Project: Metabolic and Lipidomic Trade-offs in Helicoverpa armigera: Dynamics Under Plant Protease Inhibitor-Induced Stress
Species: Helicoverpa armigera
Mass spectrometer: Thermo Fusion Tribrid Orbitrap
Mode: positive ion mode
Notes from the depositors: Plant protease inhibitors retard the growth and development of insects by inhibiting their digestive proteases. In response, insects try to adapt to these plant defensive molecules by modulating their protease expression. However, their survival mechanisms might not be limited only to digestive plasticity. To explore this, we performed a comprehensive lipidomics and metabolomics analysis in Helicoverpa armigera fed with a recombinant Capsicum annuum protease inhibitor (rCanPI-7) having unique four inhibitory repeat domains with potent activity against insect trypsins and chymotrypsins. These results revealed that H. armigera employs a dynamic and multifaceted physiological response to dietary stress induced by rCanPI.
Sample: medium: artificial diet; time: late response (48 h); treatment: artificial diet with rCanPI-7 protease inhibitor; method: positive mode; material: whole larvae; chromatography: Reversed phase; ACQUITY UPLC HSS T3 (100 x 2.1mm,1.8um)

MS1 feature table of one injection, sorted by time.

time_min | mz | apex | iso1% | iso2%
7.22 | 643.451 | 9.0e4 | - | -
7.22 | 287.235 | 8.6e4 | - | -
7.22 | 768.513 | 7.7e4 | - | -
7.22 | 659.478 | 7.2e4 | 98 | -
7.22 | 962.627 | 7.1e4 | 65 | -
7.22 | 357.330 | 6.3e4 | - | -
7.22 | 819.579 | 5.9e4 | - | -
7.22 | 705.487 | 5.5e4 | - | -
7.22 | 611.424 | 5.4e4 | - | -
7.22 | 874.781 | 5.2e4 | 59 | -
7.22 | 598.449 | 4.8e4 | - | -
7.25 | 679.522 | 2.3e5 | - | -
7.25 | 723.547 | 1.9e5 | - | -
7.25 | 456.459 | 1.2e5 | - | -
7.25 | 637.464 | 8.4e4 | - | -
7.25 | 379.245 | 7.1e4 | - | -
7.25 | 356.350 | 5.6e4 | - | -
7.25 | 582.469 | 5.4e4 | - | -
7.25 | 357.323 | 5.2e4 | - | -
7.28 | 478.420 | 6.2e5 | 31 | -
7.28 | 677.506 | 2.6e5 | 57 | -
7.28 | 754.542 | 9.8e4 | 45 | -
7.28 | 565.383 | 5.8e4 | - | -
7.28 | 700.532 | 5.5e4 | - | -
7.31 | 794.528 | 6.2e5 | 52 | -
7.31 | 449.282 | 4.4e5 | 24 | -
7.31 | 341.303 | 3.5e5 | 26 | -
7.31 | 397.269 | 2.5e5 | 18 | -
7.31 | 625.483 | 2.2e5 | - | -
7.31 | 560.428 | 1.7e5 | 37 | -
7.31 | 434.381 | 1.7e5 | - | -
7.31 | 748.508 | 1.1e5 | 45 | -
7.31 | 437.338 | 1.1e5 | - | -
7.31 | 883.601 | 8.2e4 | 44 | -
7.31 | 752.482 | 7.4e4 | - | -
7.31 | 615.953 | 6.3e4 | - | -
7.31 | 742.632 | 6.1e4 | - | -
7.31 | 876.797 | 6.0e4 | - | -
7.31 | 594.478 | 5.8e4 | - | -
7.34 | 359.313 | 4.0e5 | 23 | -
7.34 | 443.265 | 1.3e5 | - | -
7.34 | 511.252 | 1.0e5 | 34 | -
7.34 | 648.386 | 8.4e4 | - | -
7.34 | 801.571 | 7.8e4 | - | -
7.34 | 764.503 | 7.4e4 | 43 | -
7.34 | 707.553 | 5.7e4 | 61 | -
7.37 | 899.500 | 6.4e4 | 53 | -
7.37 | 339.323 | 4.5e4 | - | -
7.40 | 593.438 | 6.6e4 | 74 | -
7.40 | 579.239 | 6.1e4 | - | -
7.43 | 806.549 | 5.5e5 | 48 | 12
7.43 | 780.549 | 2.2e5 | 50 | -
7.43 | 858.581 | 4.9e4 | - | -
7.46 | 774.524 | 1.7e5 | - | -
7.46 | 336.324 | 1.6e5 | 24 | -
7.46 | 358.306 | 9.3e4 | - | -
7.46 | 482.454 | 9.1e4 | 31 | -
7.46 | 702.510 | 7.3e4 | - | -
7.46 | 571.425 | 7.2e4 | 78 | -
7.46 | 555.437 | 5.5e4 | - | -
7.46 | 683.525 | 5.5e4 | - | -
7.46 | 502.407 | 5.4e4 | - | -
7.46 | 615.495 | 5.0e4 | - | -
7.46 | 829.535 | 4.9e4 | - | -
7.46 | 744.514 | 4.8e4 | - | -
7.46 | 948.614 | 4.5e4 | - | -
7.46 | 684.501 | 4.3e4 | - | -
7.49 | 790.555 | 6.6e5 | 47 | -
7.49 | 670.521 | 4.6e5 | 44 | -
7.49 | 725.503 | 4.2e5 | 48 | -
7.49 | 854.547 | 3.2e5 | 45 | 11
7.49 | 686.516 | 2.6e5 | - | -
7.49 | 423.283 | 7.9e4 | - | -
7.49 | 414.355 | 7.9e4 | - | -
7.49 | 747.484 | 7.8e4 | 54 | -
7.49 | 631.490 | 6.1e4 | - | -
7.49 | 842.586 | 5.6e4 | - | -
7.52 | 790.520 | 1.2e5 | 48 | -
7.52 | 691.472 | 8.8e4 | 54 | -
7.52 | 549.412 | 8.3e4 | 65 | -
7.52 | 528.422 | 6.7e4 | - | -
7.52 | 673.498 | 4.4e4 | - | -
7.52 | 395.386 | 4.3e4 | - | -
7.56 | 533.378 | 5.2e4 | - | -
7.59 | 788.539 | 4.5e5 | 46 | -
7.59 | 590.511 | 1.9e5 | 38 | -
7.59 | 675.476 | 1.8e5 | 41 | -
7.59 | 820.543 | 1.1e5 | - | -
7.59 | 792.565 | 1.0e5 | - | -
7.59 | 810.521 | 8.8e4 | 53 | -
7.59 | 527.400 | 7.8e4 | 42 | -
7.59 | 559.469 | 6.3e4 | - | -
7.59 | 653.531 | 4.7e4 | - | -
7.59 | 638.531 | 4.4e4 | - | -
7.59 | 804.547 | 4.3e4 | - | -
7.62 | 615.456 | 4.2e5 | 45 | -
7.62 | 840.567 | 1.6e5 | 45 | -
7.62 | 772.544 | 1.5e5 | - | -
7.62 | 950.630 | 1.5e5 | 64 | 20
7.62 | 770.529 | 1.3e5 | 52 | -
7.62 | 955.585 | 1.3e5 | 66 | -
7.62 | 745.532 | 1.0e5 | 61 | -
7.62 | 675.513 | 5.5e4 | 43 | -
7.62 | 589.441 | 5.5e4 | - | -
7.62 | 665.493 | 4.5e4 | - | -
7.65 | 947.496 | 6.0e5 | 48 | 18
7.65 | 818.585 | 5.2e5 | 51 | -
7.65 | 969.478 | 3.9e5 | 45 | 15
7.65 | 668.506 | 2.1e5 | 36 | -
7.65 | 992.464 | 9.6e4 | - | -
7.65 | 1059.447 | 9.5e4 | - | -
7.65 | 436.339 | 5.7e4 | - | -
7.65 | 691.508 | 4.5e4 | - | -
7.68 | 440.443 | 1.2e5 | 33 | -
7.68 | 429.237 | 5.9e4 | - | -
7.68 | 522.433 | 5.7e4 | - | -
7.68 | 505.386 | 4.8e4 | - | -
7.68 | 470.417 | 4.7e4 | - | -
7.71 | 413.263 | 7.7e5 | 28 | 4
7.71 | 725.563 | 2.6e5 | 42 | -
7.71 | 673.461 | 1.5e5 | 39 | -
7.71 | 279.157 | 1.3e5 | 18 | -
7.71 | 699.548 | 7.5e4 | - | -
7.71 | 676.288 | 6.8e4 | - | -
7.74 | 539.311 | 7.7e5 | 33 | 5
7.74 | 494.357 | 6.4e5 | 26 | -
7.74 | 756.558 | 4.1e5 | 46 | -
7.74 | 607.298 | 3.2e5 | 32 | -
7.74 | 397.380 | 3.0e5 | 30 | -
7.74 | 941.529 | 2.0e5 | - | -
7.74 | 337.271 | 1.7e5 | 25 | -
7.74 | 563.369 | 1.6e5 | 28 | -
7.74 | 746.493 | 5.8e4 | 50 | -
7.74 | 908.747 | 5.3e4 | - | -
7.74 | 1055.633 | 5.2e4 | - | -
7.74 | 512.392 | 5.2e4 | - | -
7.74 | 653.506 | 5.1e4 | - | -
7.74 | 551.298 | 5.0e4 | - | -
7.74 | 635.496 | 4.5e4 | - | -
7.77 | 727.519 | 5.5e5 | 49 | 12
7.77 | 907.504 | 4.2e5 | 52 | 16
7.77 | 295.261 | 3.7e5 | 20 | -
7.77 | 263.235 | 3.0e5 | 19 | -
7.77 | 772.508 | 3.0e5 | 46 | -
7.77 | 312.287 | 2.3e5 | 25 | -
7.77 | 530.348 | 1.4e5 | 26 | -
7.77 | 905.489 | 1.2e5 | 40 | -
7.77 | 775.527 | 8.8e4 | - | -
7.77 | 776.540 | 7.9e4 | 50 | -
7.80 | 836.536 | 2.2e5 | 51 | -
7.80 | 478.407 | 5.2e4 | - | -
7.80 | 449.360 | 4.4e4 | - | -
7.83 | 496.373 | 2.9e5 | 28 | -
7.83 | 675.285 | 1.7e5 | - | -
7.83 | 437.444 | 1.2e5 | 36 | -
7.86 | 371.313 | 7.8e5 | 25 | -
7.86 | 448.376 | 7.5e5 | 29 | -
7.86 | 393.295 | 3.1e5 | 23 | -
7.86 | 780.549 | 2.8e5 | 49 | -
7.86 | 661.511 | 2.3e5 | 45 | -
7.86 | 453.331 | 1.8e5 | 32 | -
7.86 | 616.526 | 1.2e5 | 49 | -
7.86 | 597.269 | 7.8e4 | 33 | -
7.86 | 811.259 | 5.1e4 | - | -
7.89 | 470.454 | 2.8e5 | 40 | -
7.89 | 738.502 | 2.8e5 | 42 | 9
7.89 | 820.542 | 2.4e5 | 49 | 15
7.89 | 681.538 | 7.5e4 | 55 | -
7.89 | 259.189 | 7.1e4 | - | -
7.89 | 326.339 | 5.6e4 | - | -
7.89 | 665.256 | 4.7e4 | - | -
7.89 | 757.517 | 4.3e4 | - | -
7.92 | 950.629 | 3.8e5 | 65 | 22
7.92 | 754.497 | 3.4e5 | 48 | -
7.92 | 792.570 | 2.7e5 | 47 | 15
7.92 | 828.476 | 1.3e5 | 53 | -
7.96 | 818.526 | 2.2e5 | - | -
7.96 | 659.495 | 7.8e4 | 40 | -
7.96 | 545.395 | 6.1e4 | 46 | -
7.96 | 966.625 | 5.1e4 | 49 | -
7.99 | 368.422 | 4.1e5 | 28 | -
7.99 | 955.585 | 1.7e5 | 70 | 25
7.99 | 567.377 | 1.5e5 | 33 | -
7.99 | 738.547 | 9.8e4 | - | -
7.99 | 743.272 | 9.3e4 | 38 | -
7.99 | 801.569 | 7.2e4 | - | -
8.05 | 633.480 | 1.1e5 | 42 | -
8.05 | 593.392 | 8.3e4 | 38 | -
8.05 | 579.495 | 6.3e4 | 45 | -
8.05 | 386.397 | 5.2e4 | - | -
8.05 | 316.319 | 4.4e4 | - | -
8.08 | 353.339 | 3.7e5 | 24 | -
8.08 | 370.365 | 1.2e5 | 23 | -
8.08 | 541.349 | 7.2e4 | 46 | -
8.08 | 728.482 | 4.7e4 | 48 | -
8.11 | 653.505 | 4.9e4 | - | -
8.17 | 442.350 | 1.6e5 | 25 | -
8.20 | 645.493 | 1.2e5 | 41 | -
8.20 | 379.354 | 9.4e4 | 34 | -
8.20 | 369.334 | 6.0e4 | - | -
8.20 | 502.407 | 5.2e4 | - | -
8.23 | 476.370 | 1.3e5 | 39 | -
8.23 | 568.424 | 7.0e4 | - | -
8.23 | 507.362 | 6.3e4 | - | -
8.26 | 340.355 | 2.8e5 | - | -
8.26 | 551.421 | 7.8e4 | 48 | -
8.26 | 428.382 | 4.8e4 | - | -
8.30 | 679.521 | 5.8e5 | 43 | -
8.30 | 454.495 | 1.1e5 | 39 | -
8.33 | 1006.655 | 2.0e5 | 61 | 18
8.33 | 1011.610 | 1.6e5 | 63 | -
8.33 | 352.895 | 4.3e4 | - | -
8.36 | 706.540 | 8.0e5 | - | -
8.36 | 464.140 | 3.2e5 | - | -
8.36 | 367.354 | 2.9e5 | 24 | -
8.36 | 732.558 | 2.8e5 | - | -
8.36 | 454.459 | 2.3e5 | 23 | -
8.36 | 333.298 | 2.2e5 | - | -
8.36 | 484.435 | 2.1e5 | - | -
8.36 | 580.430 | 1.8e5 | 23 | -
8.36 | 288.920 | 1.3e5 | - | -
8.36 | 467.298 | 1.1e5 | 31 | -
8.36 | 498.898 | 1.0e5 | - | -
8.36 | 423.272 | 1.0e5 | - | -
8.36 | 437.321 | 1.0e5 | - | -
8.36 | 1197.661 | 9.5e4 | - | -
8.36 | 341.358 | 7.3e4 | - | -
8.36 | 1060.450 | 7.2e4 | - | -
8.36 | 375.321 | 7.1e4 | - | -
8.36 | 488.869 | 6.8e4 | - | -
8.36 | 634.498 | 6.7e4 | - | -
8.36 | 1127.434 | 6.7e4 | - | -
8.36 | 660.513 | 6.1e4 | - | -
8.36 | 336.309 | 5.9e4 | - | -
8.36 | 429.402 | 5.8e4 | - | -
8.36 | 389.336 | 5.8e4 | - | -
8.36 | 634.872 | 5.5e4 | - | -
8.36 | 1196.992 | 5.2e4 | 117 | -
8.36 | 489.813 | 5.1e4 | - | -
8.36 | 1027.584 | 4.9e4 | - | -
8.39 | 485.438 | 1.1e5 | - | -
8.39 | 533.337 | 9.7e4 | - | -
8.39 | 465.368 | 6.7e4 | - | -
8.42 | 671.482 | 9.7e5 | - | -
8.42 | 687.476 | 2.4e5 | 25 | -
8.42 | 991.460 | 2.0e5 | - | -
8.42 | 462.391 | 1.6e5 | - | -
8.42 | 693.537 | 8.0e4 | 62 | -
8.42 | 621.466 | 7.5e4 | - | -
8.42 | 687.455 | 7.4e4 | - | -
8.42 | 269.209 | 6.6e4 | - | -
8.42 | 721.532 | 5.9e4 | - | -
8.42 | 424.894 | 5.5e4 | - | -
8.42 | 484.521 | 5.0e4 | - | -
8.42 | 717.550 | 4.8e4 | - | -
8.42 | 648.498 | 4.6e4 | - | -
8.45 | 460.412 | 6.2e5 | 36 | -
8.45 | 557.453 | 3.9e5 | 30 | -
8.45 | 818.526 | 3.4e5 | 47 | -
8.45 | 484.443 | 2.5e5 | 29 | -
8.45 | 638.531 | 2.1e5 | 24 | -
8.45 | 682.521 | 1.6e5 | 55 | -
8.45 | 637.511 | 1.5e5 | 31 | -
8.45 | 631.430 | 1.5e5 | 42 | -
8.45 | 484.502 | 1.2e5 | - | -
8.45 | 423.301 | 9.4e4 | - | -
8.45 | 733.561 | 9.3e4 | - | -
8.45 | 759.495 | 7.9e4 | - | -
8.45 | 633.466 | 7.5e4 | - | -
8.45 | 586.464 | 6.8e4 | - | -
8.45 | 407.365 | 6.6e4 | - | -
8.45 | 684.537 | 6.3e4 | - | -
8.45 | 784.543 | 6.1e4 | - | -
8.45 | 652.511 | 5.9e4 | - | -
8.48 | 591.456 | 1.2e6 | 36 | 6
8.48 | 666.526 | 1.1e6 | 45 | -
8.48 | 740.563 | 1.1e6 | 44 | 11
8.48 | 763.528 | 1.1e6 | 48 | 11
8.48 | 727.519 | 9.1e5 | 44 | -
8.48 | 597.445 | 8.4e5 | 36 | -
8.48 | 484.449 | 6.5e5 | 30 | -
8.48 | 484.453 | 6.2e5 | 32 | -
8.48 | 637.437 | 5.7e5 | 40 | -
8.48 | 613.439 | 5.5e5 | 45 | -
8.48 | 608.484 | 5.1e5 | 36 | -
8.48 | 785.510 | 3.8e5 | - | -
8.48 | 639.454 | 3.7e5 | 29 | -
8.48 | 749.500 | 3.5e5 | 39 | -
8.48 | 701.504 | 3.0e5 | 39 | -
8.48 | 595.490 | 2.6e5 | 35 | -
8.48 | 737.513 | 2.4e5 | - | -
8.48 | 794.586 | 2.4e5 | 37 | -
8.48 | 619.427 | 2.4e5 | - | -
8.48 | 836.536 | 2.2e5 | 57 | -
8.48 | 804.546 | 2.1e5 | 46 | -
8.48 | 821.545 | 2.0e5 | - | -
8.48 | 1098.826 | 2.0e5 | 98 | -
8.48 | 638.495 | 2.0e5 | 47 | -
8.48 | 767.500 | 2.0e5 | - | -
8.48 | 485.451 | 2.0e5 | - | -
8.48 | 593.474 | 1.9e5 | 43 | -
8.48 | 761.513 | 1.7e5 | 42 | -
8.48 | 312.324 | 1.6e5 | 30 | -
8.48 | 425.375 | 1.3e5 | 30 | -
8.48 | 631.489 | 1.3e5 | 35 | -
8.48 | 660.422 | 1.2e5 | 46 | -
8.48 | 747.547 | 1.2e5 | 46 | -
8.48 | 584.484 | 1.2e5 | - | -
8.48 | 700.487 | 1.1e5 | - | -
8.48 | 633.445 | 1.1e5 | - | -
8.48 | 723.486 | 1.1e5 | - | -
8.48 | 315.251 | 1.0e5 | - | -
8.48 | 573.447 | 9.5e4 | - | -
8.48 | 475.375 | 8.4e4 | - | -
8.48 | 868.562 | 8.3e4 | - | -
8.48 | 1059.447 | 8.3e4 | - | -
8.48 | 643.450 | 7.8e4 | - | -
8.48 | 487.647 | 7.3e4 | - | -
8.48 | 481.325 | 7.2e4 | - | -
8.48 | 611.424 | 7.2e4 | - | -
8.48 | 365.103 | 7.2e4 | - | -
8.48 | 628.511 | 6.9e4 | - | -
8.48 | 738.547 | 6.7e4 | - | -
8.48 | 311.219 | 6.6e4 | - | -
8.48 | 607.430 | 6.2e4 | - | -
8.48 | 640.547 | 6.1e4 | - | -
8.48 | 678.562 | 5.2e4 | - | -
8.48 | 543.399 | 4.7e4 | - | -
8.48 | 620.521 | 4.7e4 | - | -
8.51 | 758.574 | 1.1e6 | 44 | 21
8.51 | 932.619 | 9.0e5 | 62 | -
8.51 | 838.552 | 8.4e5 | 48 | 27
8.51 | 506.451 | 7.8e5 | 35 | -
8.51 | 822.558 | 6.5e5 | 42 | -
8.51 | 812.536 | 6.0e5 | 51 | -
8.51 | 820.602 | 4.1e5 | 46 | 15
8.51 | 834.580 | 3.4e5 | 49 | -
8.51 | 725.501 | 3.3e5 | 49 | -
8.51 | 937.574 | 3.3e5 | 49 | -
8.51 | 842.584 | 2.8e5 | 34 | -
8.51 | 714.547 | 2.7e5 | 43 | -
8.51 | 719.503 | 2.5e5 | 53 | -
8.51 | 819.589 | 2.4e5 | - | -
8.51 | 589.440 | 2.0e5 | 31 | -
8.51 | 647.496 | 1.4e5 | - | -
8.51 | 484.437 | 1.4e5 | 51 | -
8.51 | 992.464 | 1.2e5 | 38 | -
8.51 | 642.527 | 1.2e5 | - | -
8.51 | 748.508 | 1.2e5 | - | -
8.51 | 856.563 | 1.1e5 | - | -
8.51 | 484.508 | 1.1e5 | - | -
8.51 | 571.430 | 9.8e4 | - | -
8.51 | 723.536 | 9.6e4 | - | -
8.51 | 311.183 | 9.6e4 | - | -
8.51 | 741.546 | 8.7e4 | - | -
8.51 | 577.441 | 8.7e4 | - | -
8.51 | 606.468 | 8.2e4 | - | -
8.51 | 795.529 | 7.2e4 | - | -
8.51 | 971.486 | 6.3e4 | - | -
8.51 | 544.433 | 6.1e4 | - | -
8.51 | 531.437 | 6.1e4 | - | -
8.51 | 694.558 | 6.0e4 | - | -
8.51 | 665.492 | 5.9e4 | - | -
8.51 | 636.516 | 5.8e4 | - | -
8.51 | 619.451 | 5.8e4 | - | -
8.51 | 275.199 | 5.7e4 | - | -
8.51 | 603.456 | 5.6e4 | - | -
8.51 | 333.165 | 5.5e4 | - | -
8.51 | 788.610 | 5.1e4 | - | -
8.51 | 696.573 | 5.0e4 | - | -
8.51 | 486.289 | 4.8e4 | - | -
8.51 | 571.469 | 4.8e4 | - | -
8.51 | 607.489 | 4.7e4 | - | -
8.54 | 633.505 | 3.0e5 | 49 | -
8.54 | 384.381 | 9.7e4 | - | -
8.54 | 776.539 | 9.5e4 | - | -
8.54 | 876.796 | 7.3e4 | 71 | -
8.54 | 974.723 | 6.7e4 | - | -
8.54 | 1049.418 | 5.8e4 | - | -
8.54 | 605.474 | 5.1e4 | - | -
8.54 | 922.440 | 4.9e4 | - | -
8.54 | 609.445 | 4.5e4 | - | -
8.57 | 774.560 | 1.0e6 | 49 | 16
8.57 | 664.511 | 2.3e5 | 37 | -
8.57 | 874.780 | 1.3e5 | 61 | -
8.57 | 645.467 | 1.3e5 | - | -
8.57 | 640.512 | 1.0e5 | - | -
8.57 | 587.463 | 7.2e4 | - | -
8.57 | 604.490 | 7.2e4 | - | -
8.57 | 579.485 | 5.8e4 | - | -
8.57 | 900.796 | 5.5e4 | - | -
8.57 | 834.057 | 4.8e4 | - | -
8.60 | 955.563 | 9.6e5 | 65 | 24
8.60 | 729.534 | 8.2e5 | 51 | 12
8.60 | 697.654 | 4.6e5 | 48 | -
8.60 | 962.668 | 4.4e5 | - | -
8.60 | 820.541 | 4.2e5 | - | -
8.60 | 961.645 | 3.3e5 | 26 | -
8.60 | 751.516 | 2.1e5 | - | -
8.60 | 669.465 | 2.0e5 | 38 | -
